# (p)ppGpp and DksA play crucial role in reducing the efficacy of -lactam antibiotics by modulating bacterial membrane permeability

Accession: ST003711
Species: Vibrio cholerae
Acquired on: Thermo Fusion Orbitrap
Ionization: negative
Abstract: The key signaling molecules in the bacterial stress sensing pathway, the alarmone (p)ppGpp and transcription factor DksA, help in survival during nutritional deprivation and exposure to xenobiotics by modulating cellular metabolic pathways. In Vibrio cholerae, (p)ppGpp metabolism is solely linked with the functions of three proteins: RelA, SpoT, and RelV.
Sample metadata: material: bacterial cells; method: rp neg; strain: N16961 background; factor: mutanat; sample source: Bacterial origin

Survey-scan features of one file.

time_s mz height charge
244 126.8808 4.7e3 -
244 297.9008 4.4e3 -
244 142.9750 3.8e3 -
244 460.8558 3.7e3 -
246 207.8368 2.7e4 -
246 275.8799 1.9e4 -
246 91.0143 1.7e4 -
246 148.9187 9.8e3 -
246 209.8338 9.3e3 -
246 199.8050 9.2e3 -
246 187.1088 9.0e3 -
246 365.8837 6.5e3 -
246 216.0514 6.1e3 -
246 356.8308 5.5e3 -
246 73.0293 4.5e3 -
246 315.1676 4.3e3 -
246 263.9556 4.1e3 -
246 163.8468 4.0e3 -
246 232.8588 3.8e3 -
246 261.8511 3.4e3 -
246 208.9318 3.3e3 -
247 225.8974 3.7e4 -
247 466.0871 2.7e4 -
247 217.8656 2.6e4 -
247 259.8163 2.2e4 -
247 312.0952 1.9e4 -
247 662.2168 1.6e4 -
247 231.8714 7.6e3 -
247 241.8993 6.1e3 -
247 123.9463 5.6e3 -
247 421.8836 5.5e3 -
247 242.8876 4.8e3 -
247 424.8182 4.5e3 -
247 161.8497 4.2e3 -
247 143.8650 4.0e3 -
247 148.9389 4.0e3 -
249 265.8511 3.9e4 -
249 735.3061 2.7e4 -
249 603.6615 1.8e4 2
249 179.9362 1.2e4 -
249 236.9266 8.0e3 -
249 277.8770 6.8e3 -
249 360.9709 6.5e3 -
249 411.8813 5.8e3 -
249 256.8221 5.1e3 -
249 258.8191 4.5e3 -
249 323.9004 4.2e3 -
249 174.8288 4.2e3 -
249 164.0352 4.0e3 -
249 365.8495 3.7e3 -
249 384.8624 3.5e3 -
249 233.9470 3.0e3 -
251 132.8677 3.1e4 -
251 259.0226 1.3e4 -
251 187.8735 7.1e3 -
251 91.2348 6.0e3 -
251 275.9188 5.9e3 -
251 163.9287 4.5e3 -
251 507.8761 4.0e3 -
251 146.9316 3.9e3 -
251 188.8613 3.1e3 -
253 221.8425 2.9e4 -
253 192.9288 2.6e4 -
253 90.9925 1.6e4 -
253 307.8907 1.3e4 -
253 164.9569 1.0e4 -
253 199.0248 9.8e3 -
253 209.9191 8.4e3 -
253 446.9060 8.3e3 -
253 245.8950 7.6e3 -
253 127.8701 7.3e3 -
253 571.1363 6.6e3 -
253 320.8645 5.9e3 -
253 124.0402 5.0e3 -
253 137.8989 5.0e3 -
253 330.8994 4.9e3 -
253 462.8788 4.4e3 -
253 94.9249 4.2e3 -
253 514.8932 4.0e3 -
253 85.0293 3.3e3 -
253 156.8947 2.8e3 -
254 354.1057 3.5e4 1
254 462.0671 2.9e4 -
254 371.9011 2.2e4 -
254 243.8995 1.8e4 -
254 400.1113 1.5e4 -
254 599.6472 1.4e4 -
254 134.8660 1.3e4 -
254 615.1115 1.2e4 -
254 224.9214 1.0e4 -
254 208.9362 6.0e3 -
254 325.9012 5.7e3 -
254 101.9408 5.4e3 -
254 153.8685 4.8e3 -
254 307.8959 4.7e3 -
254 264.9346 4.5e3 -
254 176.9602 4.4e3 -
254 456.8788 4.2e3 -
254 492.8056 3.9e3 -
254 207.9761 3.8e3 -
254 368.8898 3.8e3 -
254 300.9024 3.6e3 -
254 433.8369 3.3e3 -
254 365.8890 3.3e3 -
254 162.8933 3.2e3 -
254 311.9440 3.1e3 -
254 367.9066 3.0e3 -
256 191.9462 3.5e4 -
256 442.0526 2.8e4 2
256 468.5084 9.6e3 -
256 223.8396 6.4e3 -
256 221.9029 6.3e3 -
256 396.8914 6.1e3 -
256 392.8683 5.6e3 -
256 159.8786 5.1e3 -
256 186.9294 4.7e3 -
256 320.9037 4.4e3 -
256 90.7736 4.2e3 -
256 488.8289 3.4e3 -
256 617.2241 3.3e3 -
256 324.9428 3.3e3 -
256 144.9432 3.3e3 -
256 246.8645 3.2e3 -
258 195.8108 1.5e4 -
258 191.8550 1.0e4 -
258 141.8679 7.2e3 -
258 417.1014 7.2e3 -
258 216.8804 6.4e3 -
258 217.8502 3.8e3 -
258 531.8833 3.3e3 -
260 283.0372 3.0e4 -
260 214.8800 2.9e4 -
260 102.0195 2.7e4 -
260 633.1107 2.6e4 2
260 628.6370 2.4e4 2
260 190.0179 2.0e4 -
260 315.8335 2.0e4 -
260 625.6292 1.6e4 -
260 317.8305 1.5e4 -
260 621.1221 1.3e4 -
260 216.8771 1.1e4 -
260 189.9315 7.2e3 -
260 185.8656 5.7e3 -
260 422.0931 5.1e3 -
260 548.6553 4.9e3 -
260 282.8413 3.9e3 -
261 403.1837 5.2e3 -
261 327.8593 5.2e3 -
261 155.0712 3.8e3 -
263 419.0158 3.8e4 -
263 312.0674 2.3e4 -
263 478.0557 1.7e4 -
263 334.0493 1.4e4 -
263 173.0455 5.3e3 -
265 373.1732 5.0e3 -
265 607.0786 4.4e3 -
265 191.9310 3.5e3 -
265 88.9879 3.3e3 -
267 164.0716 3.7e4 -
267 308.9943 3.3e4 -
267 805.1463 2.4e4 -
267 610.6296 2.0e4 2
267 310.0021 1.8e4 -
267 90.9955 1.3e4 -
267 402.0695 1.2e4 -
267 101.9336 4.4e3 -
269 346.1622 2.4e4 -
269 125.0355 1.8e4 -
269 257.0781 1.2e4 -
269 180.0336 9.1e3 -
269 114.9896 7.3e3 -
269 158.0458 4.2e3 -
270 228.9603 1.9e4 -
270 91.0137 1.6e4 -
270 316.8748 4.4e3 -
270 141.0190 4.4e3 -
270 403.8787 4.4e3 -
270 144.9431 3.4e3 -
272 330.1673 1.4e4 -
272 248.8872 3.5e3 -
272 155.0349 2.8e3 -
274 241.0831 3.0e4 -
274 164.8360 1.6e4 -
274 243.8995 1.4e4 -
274 171.1026 6.2e3 -
274 91.2347 5.7e3 -
274 819.0195 5.4e3 -
274 216.8803 4.8e3 -
274 174.8285 4.3e3 -
274 237.9078 4.3e3 -
274 68.9955 4.2e3 -
274 146.9829 4.0e3 -
274 137.8989 3.7e3 -
274 356.8306 3.6e3 -
276 470.5633 2.0e4 -
276 409.0063 1.7e4 2
276 306.9377 1.6e4 -
276 732.2599 1.1e4 -
276 253.8269 4.5e3 -
276 244.9856 4.3e3 -
276 199.8995 3.9e3 -
276 173.0454 3.4e3 -
277 90.9935 1.4e4 -
277 316.1879 1.2e4 -
277 184.9159 6.9e3 -
277 207.9761 5.6e3 -
277 256.8220 4.7e3 -
277 420.8689 3.1e3 -
277 191.0197 3.0e3 -
279 244.1303 2.0e4 -
279 102.9486 9.1e3 -
279 136.9096 7.0e3 -
279 288.1567 6.4e3 -
279 420.8414 6.0e3 -
279 179.0349 5.8e3 -
279 232.9351 5.0e3 -
279 189.8706 4.8e3 -
279 201.8892 3.8e3 -
279 492.8057 3.3e3 -
279 182.9001 3.0e3 -
281 207.8368 1.9e4 -
281 134.8647 1.8e4 -
281 325.8623 1.5e4 -
281 602.6716 8.0e3 -
281 195.8552 5.3e3 -
281 224.9088 4.6e3 -
281 196.9439 4.3e3 -
281 424.8184 4.2e3 -
281 126.8808 4.0e3 -
281 134.9878 4.0e3 -
281 159.9863 3.4e3 -
281 177.0404 3.2e3 -
283 231.1351 2.3e4 -
283 173.1182 4.7e3 -
283 459.8844 3.9e3 -
283 507.8761 3.7e3 -
284 150.9828 1.5e4 -
284 307.8562 8.1e3 -
284 421.8836 7.8e3 -
284 292.9090 5.6e3 -
284 76.0119 4.1e3 -
284 365.8889 4.1e3 -
284 565.0481 3.9e3 -
284 76.9878 3.7e3 -
284 530.8666 3.5e3 -
284 172.9578 3.1e3 -
284 166.8331 3.0e3 -
286 90.9926 1.8e4 -
286 327.1175 1.8e4 -
286 136.8629 8.8e3 -
286 546.0759 5.6e3 -
286 325.9065 4.3e3 -
286 486.9035 4.3e3 -
286 240.9029 4.1e3 -
286 400.9095 3.9e3 -
286 112.0232 3.9e3 -
286 160.8437 3.5e3 -
286 168.9489 3.4e3 -
288 535.0847 3.8e4 2
288 375.8781 1.5e4 -
288 561.5405 1.4e4 2
288 315.1677 5.0e3 -
288 174.8288 4.3e3 -
288 115.0147 3.7e3 -
288 296.8906 3.5e3 -
290 91.0141 1.8e4 -
290 172.8678 6.6e3 -
290 308.9164 4.7e3 -
290 146.9875 4.3e3 -
290 449.0605 4.3e3 -
290 263.9556 4.3e3 -
290 430.9287 3.9e3 -
290 323.9005 3.7e3 -
290 340.8996 3.3e3 -
290 181.9765 3.1e3 -
292 587.9963 5.2e3 2
292 605.8882 4.6e3 -
292 140.0352 3.8e3 -
292 153.0192 3.7e3 -
292 302.9912 3.4e3 -
292 235.9088 3.4e3 -
293 187.1088 2.2e4 -
293 307.8959 4.9e3 -
293 385.8799 3.8e3 -
293 131.9441 3.2e3 -
295 116.0351 2.8e4 -
295 123.9463 5.0e3 -
295 148.9389 4.1e3 -
295 127.0014 2.7e3 -
297 496.0994 9.9e3 -
297 201.9061 8.3e3 -
297 133.0141 5.0e3 -
297 76.0119 3.0e3 -
299 170.8332 2.0e4 -
299 245.1144 1.8e4 -
299 197.8522 8.3e3 -
299 91.2348 7.3e3 -
299 421.2208 6.8e3 -
299 269.8452 6.1e3 -
299 144.9432 5.2e3 -
299 565.0481 3.6e3 -
299 334.8805 3.4e3 -
299 233.8612 2.9e3 -
300 231.0447 8.4e3 -
300 169.8337 5.1e3 -
300 528.8433 4.9e3 -
300 324.9427 4.5e3 -
300 158.8466 4.3e3 -
300 201.1133 3.3e3 -
300 155.0348 3.2e3 -
302 662.1578 2.5e4 -
302 316.1516 1.4e4 -
302 330.1673 8.2e3 -
302 289.8857 6.8e3 -
302 320.9038 5.2e3 -
302 311.9439 5.1e3 -
302 588.8981 5.0e3 -
302 282.9410 4.7e3 -
302 325.9012 4.7e3 -
302 199.0975 3.8e3 -
304 582.8808 4.9e3 -
304 204.9246 4.1e3 -
304 153.8999 3.7e3 -
304 142.9749 3.1e3 -
306 454.0318 2.4e4 2
306 136.8628 6.4e3 -
306 392.8685 6.2e3 -
306 244.9856 4.0e3 -
306 124.0402 3.8e3 -
308 148.9186 7.8e3 -
308 302.8991 6.4e3 -
309 171.0121 3.3e4 -
309 325.0925 2.8e4 -
309 382.0538 2.3e4 -
309 91.0116 1.3e4 -
309 323.0888 8.8e3 -
309 229.9373 5.6e3 -
309 159.0073 5.5e3 -
309 270.9710 4.4e3 -
309 243.9470 4.0e3 -
309 68.9955 3.4e3 -
311 176.9603 6.5e3 -
311 511.7923 3.6e3 -
311 179.9811 3.5e3 -
313 132.8677 2.9e4 -
313 361.8723 4.0e3 -
313 267.0101 3.2e3 -
313 256.8222 3.1e3 -
313 111.0449 2.7e3 -
315 201.8893 6.7e3 -
315 195.8552 6.1e3 -
315 187.0612 5.8e3 -
315 262.9119 4.8e3 -
315 102.9334 4.3e3 -
315 184.9503 3.7e3 -
315 107.9936 3.5e3 -
315 242.9759 2.9e3 -
315 137.8989 2.8e3 -
316 96.9599 3.7e4 -
316 485.2731 3.2e4 -
316 783.3168 2.3e4 2
316 300.1930 2.0e4 -
316 750.2108 1.6e4 -
316 211.9181 8.7e3 -
316 530.8668 5.3e3 -
316 214.9534 5.0e3 -
316 133.0141 4.5e3 -
316 143.8650 4.2e3 -
316 85.0293 3.7e3 -
316 122.8940 3.4e3 -
316 169.8336 3.0e3 -
318 88.9879 4.1e3 -
318 191.9310 3.4e3 -
320 90.9928 1.9e4 -
320 83.0500 4.5e3 -
320 200.9980 3.2e3 -
320 227.9668 2.8e3 -
322 91.0142 1.7e4 -
322 330.2037 9.2e3 -
322 196.0107 8.9e3 -
322 403.5560 5.5e3 -
322 207.9762 5.4e3 -
322 367.0521 4.9e3 -
322 151.0399 4.3e3 -
322 223.9630 4.2e3 -
322 313.8807 4.2e3 -
322 126.8808 4.2e3 -
322 233.8612 4.0e3 -
322 433.8369 3.9e3 -
322 524.8491 3.2e3 -
323 90.9955 1.1e4 -
323 90.9924 1.1e4 -
323 292.1305 7.7e3 -
323 174.8285 4.9e3 -
323 145.9416 4.1e3 -
323 232.9445 3.5e3 -
323 257.9549 3.2e3 -
325 339.0576 2.2e4 -
325 279.8569 8.4e3 -
325 136.8629 7.1e3 -
